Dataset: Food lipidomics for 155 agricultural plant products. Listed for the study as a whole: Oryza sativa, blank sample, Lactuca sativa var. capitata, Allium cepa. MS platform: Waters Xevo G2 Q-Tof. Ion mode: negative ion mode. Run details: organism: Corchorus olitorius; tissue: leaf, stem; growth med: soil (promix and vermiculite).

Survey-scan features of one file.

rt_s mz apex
789 324.715 2.4e2
790 221.842 4.9e2
790 134.868 3.5e2
790 210.949 2.7e2
790 695.459 2.6e2
790 189.861 2.3e2
790 146.964 3.3e2
790 121.041 1.9e2
790 669.464 3.1e2
791 142.884 2.8e2
791 142.880 2.2e2
792 162.839 3.7e2
792 255.823 2.9e2
792 671.479 2.2e2
792 189.860 3.3e2
792 123.053 1.9e2
792 174.954 3.6e2
792 144.882 3.0e2
792 134.038 1.9e2
792 130.041 1.9e2
793 219.846 4.6e2
793 197.807 3.4e2
793 107.024 2.0e2
794 320.718 3.5e2
794 143.863 1.9e2
794 174.956 4.3e2
794 136.054 3.4e2
794 195.815 2.2e2
795 219.847 5.5e2
795 257.819 2.8e2
795 144.880 2.8e2
795 141.867 2.0e2
795 134.864 4.4e2
795 187.862 3.7e2
796 276.740 3.0e2
796 121.038 2.2e2
796 130.039 3.4e2
797 180.926 5.4e2
797 136.864 4.2e2
797 122.038 2.7e2
798 132.870 5.0e2
798 341.052 2.7e2
798 146.963 2.6e2
798 100.936 2.0e2
798 180.841 6.0e2
798 221.840 4.8e2
798 261.896 2.2e2
798 197.811 4.5e2
798 144.882 3.2e2
799 160.842 4.0e2
799 255.824 2.6e2
799 206.973 2.4e2
799 187.861 6.4e2
799 137.009 2.6e2
799 109.042 5.9e2
799 162.842 3.3e2
799 341.043 2.6e2
799 136.051 2.4e2
799 127.049 1.9e2
800 144.876 2.0e2
800 141.866 3.7e2
800 195.812 4.5e2
800 107.024 2.6e2
800 182.841 2.5e2
800 197.808 2.4e2
800 206.968 2.1e2
800 221.845 5.6e2
800 322.720 2.0e2
801 136.863 2.7e2
801 160.840 2.3e2
801 197.901 2.6e2
802 243.907 2.8e2
802 324.713 2.8e2
802 106.038 3.6e2
802 221.839 3.5e2
802 322.716 3.2e2
802 162.839 2.5e2
802 132.867 6.3e2
802 160.843 2.2e2
803 180.837 6.5e2
803 320.722 2.5e2
803 150.069 1.9e2
803 107.025 2.2e2
804 134.866 5.4e2
804 178.979 2.2e2
804 324.720 2.0e2
804 123.058 1.9e2
804 322.714 3.4e2
804 144.879 2.2e2
804 255.820 3.4e2
804 146.964 2.6e2
804 125.873 2.3e2
805 182.921 3.8e2
805 187.864 3.6e2
805 134.036 2.5e2
805 142.881 2.0e2
805 180.838 3.6e2
805 197.811 4.0e2
805 100.932 3.0e2
805 174.956 2.9e2
806 221.843 5.7e2
806 180.922 3.4e2
806 671.468 2.3e2
806 197.808 5.6e2
806 178.974 2.4e2
806 160.840 1.9e2
806 121.040 2.6e2
807 132.867 5.8e2
807 182.920 2.7e2
808 137.009 2.7e2
808 168.887 2.1e2
808 195.814 4.7e2
808 142.885 4.2e2
808 320.723 2.5e2
808 174.954 2.2e2
808 123.055 2.7e2
808 214.879 2.2e2
809 221.842 2.9e2
809 210.949 2.5e2
809 124.049 2.2e2
809 182.923 4.4e2
810 219.843 3.9e2
810 146.967 2.5e2
810 160.842 2.8e2
810 320.716 3.4e2
810 199.806 3.1e2
810 137.013 2.5e2
811 189.857 3.0e2
811 136.863 2.6e2
812 162.838 3.3e2
812 221.845 6.2e2
812 219.846 5.5e2
812 178.977 2.4e2
812 278.739 3.2e2
812 136.048 2.4e2
813 160.842 3.6e2
813 322.722 2.9e2
813 256.951 2.6e2
813 341.054 1.9e2
813 255.825 3.1e2
813 162.841 2.7e2
814 124.051 1.9e2
814 136.862 2.8e2
814 180.841 5.3e2
815 168.892 3.1e2
815 146.963 2.2e2
815 219.843 5.3e2
815 210.950 4.2e2
815 130.037 2.1e2
816 134.867 4.7e2
816 180.921 3.2e2
816 187.861 2.6e2
816 136.047 2.4e2
816 123.057 2.0e2
816 199.806 3.2e2
816 137.009 2.4e2
816 144.881 2.0e2
816 160.843 3.8e2
816 162.837 3.5e2
816 146.967 2.3e2
816 134.035 2.2e2
817 206.973 3.9e2
817 141.869 2.0e2
817 245.897 1.9e2
817 178.982 2.0e2
818 219.849 4.9e2
818 197.809 6.0e2
818 255.820 2.4e2
819 125.876 1.9e2
819 121.040 3.5e2
819 182.921 2.4e2
820 189.859 3.2e2
820 195.811 5.6e2
820 160.847 2.0e2
821 320.720 3.6e2
821 134.866 5.8e2
822 125.873 2.2e2
822 144.880 2.9e2
822 252.996 2.3e2
822 232.769 2.2e2
822 157.053 2.6e2
823 221.843 7.0e2
823 180.922 3.1e2
823 187.864 2.5e2
823 137.007 4.1e2
823 219.844 7.5e2
824 195.812 5.7e2
824 142.879 2.6e2
824 341.052 2.2e2
824 122.035 2.0e2
824 221.847 4.8e2
824 199.805 4.2e2
824 168.892 2.5e2
824 178.979 2.2e2
824 245.898 2.0e2
824 322.716 4.0e2
824 100.929 2.2e2
824 100.933 1.9e2
825 256.953 2.5e2
825 243.901 3.6e2
825 136.053 2.2e2
825 160.842 3.6e2
825 134.035 2.2e2
826 182.921 5.6e2
826 180.840 6.0e2
826 257.820 2.9e2
826 210.949 3.8e2
826 322.721 2.2e2
826 206.972 2.8e2
827 180.926 3.3e2
827 252.995 2.6e2
827 322.714 2.4e2
827 232.766 2.2e2
827 261.887 3.4e2
827 341.917 2.0e2
827 141.870 2.0e2
827 324.706 1.9e2
828 187.864 2.4e2
828 132.867 5.4e2
828 197.808 5.9e2
828 178.972 2.8e2
828 169.835 1.9e2
828 106.043 1.8e2
828 160.847 5.6e2
829 168.890 2.7e2
829 107.029 2.7e2
830 189.865 4.1e2
830 121.042 2.0e2
830 168.885 2.3e2
830 180.925 2.5e2
831 134.863 3.8e2
831 160.840 4.1e2
831 210.949 3.2e2
832 255.822 4.8e2
832 182.918 2.8e2
832 134.035 1.9e2
833 187.860 4.9e2
833 324.712 2.6e2
833 160.846 2.1e2
833 136.054 2.1e2
833 136.864 2.0e2
834 221.845 7.6e2
834 141.867 2.3e2
834 243.901 3.9e2
834 199.805 3.4e2
834 162.841 2.8e2
834 137.009 2.5e2
834 121.038 2.0e2
834 219.846 7.0e2
834 256.957 3.3e2
834 322.715 3.0e2
835 100.933 3.6e2
835 121.042 2.2e2
835 206.968 3.5e2
835 146.965 2.9e2
835 142.884 2.2e2
835 178.980 2.1e2
835 107.019 2.7e2
835 305.936 2.2e2
835 144.880 3.5e2
835 320.718 3.0e2
835 168.892 2.7e2
836 255.824 3.1e2
836 106.040 1.8e2
837 195.811 6.2e2
837 160.839 4.2e2
837 134.037 3.9e2
837 197.810 5.8e2
837 221.842 5.6e2
837 162.837 2.2e2
837 136.051 2.6e2
837 276.743 2.9e2
837 216.876 1.9e2
838 168.886 2.1e2
838 132.867 4.4e2
838 322.720 3.4e2
838 121.039 2.0e2
838 148.051 2.1e2
839 257.821 3.1e2
839 137.006 2.8e2
839 162.839 4.0e2
839 210.943 3.2e2
839 127.868 2.4e2
840 320.717 3.7e2
840 130.040 2.4e2
840 206.972 2.1e2
840 322.715 2.0e2
840 125.872 2.9e2
840 182.924 2.2e2
840 180.924 2.6e2
840 144.879 2.3e2
840 134.037 2.5e2
840 141.867 2.2e2
840 107.024 2.0e2
841 137.010 3.6e2
841 123.055 1.9e2
841 100.933 3.5e2
841 221.844 4.6e2
841 116.020 3.7e2
842 122.033 1.9e2
842 255.821 2.5e2
842 160.842 2.5e2
842 136.051 2.1e2
843 125.874 2.6e2
843 276.738 2.3e2
843 144.883 1.8e2
843 341.047 2.9e2
843 148.053 2.2e2
843 199.806 3.4e2
843 180.920 2.6e2
844 261.894 2.1e2
844 243.897 3.4e2
845 158.975 2.5e2
845 135.017 2.1e2
845 255.825 5.0e2
846 322.715 3.1e2
846 125.872 2.7e2
846 178.978 2.4e2
846 124.049 2.2e2
846 182.953 2.9e2
846 187.857 2.4e2
846 199.807 2.2e2
846 278.739 1.9e2
846 123.059 2.8e2
846 182.922 2.5e2
846 303.938 2.3e2
847 255.818 3.9e2
847 256.954 2.0e2
847 221.845 4.3e2
848 134.865 5.3e2
848 144.878 2.5e2
848 243.902 2.4e2
848 125.867 3.2e2
848 210.949 3.1e2
848 160.844 2.2e2
848 245.894 2.7e2
849 257.823 2.6e2
849 178.979 2.1e2
849 261.890 1.9e2
849 160.840 2.4e2
849 195.811 4.6e2
849 243.898 3.9e2
849 123.053 2.5e2
850 121.038 3.3e2
850 255.822 3.1e2
850 146.964 1.9e2
850 197.807 7.6e2
851 180.920 2.7e2
851 137.012 2.4e2
851 320.715 3.4e2
851 199.805 2.8e2
852 257.820 3.6e2
852 256.954 2.0e2
852 187.859 3.5e2
852 134.037 2.5e2
853 107.023 3.1e2
853 180.839 7.1e2
853 255.825 2.3e2
855 245.896 2.0e2
855 221.840 6.6e2
855 144.880 2.7e2
856 322.716 2.2e2
856 221.845 4.9e2
856 189.849 3.6e2
856 256.956 3.3e2
856 162.837 4.0e2
856 206.973 2.8e2
856 195.817 2.9e2
857 243.902 3.6e2
857 144.878 2.1e2
857 106.042 1.9e2
858 100.933 3.3e2
858 125.870 3.3e2
858 137.010 2.6e2
858 199.805 4.3e2
858 261.888 2.4e2
859 195.812 5.1e2
859 257.815 3.4e2
859 320.716 5.0e2
859 197.809 6.7e2
859 160.844 4.6e2
859 180.925 2.1e2
859 137.007 2.1e2
860 210.950 5.3e2
860 256.957 3.0e2
860 339.914 2.2e2
860 168.888 3.6e2
860 341.913 2.1e2
861 162.836 2.8e2
861 180.839 4.7e2
861 158.971 2.3e2
861 148.051 2.0e2
862 303.938 4.0e2
862 299.867 3.1e2
862 178.976 3.1e2
862 142.877 3.0e2
862 160.840 3.9e2
862 187.861 3.5e2
862 324.708 3.2e2
862 245.899 2.2e2
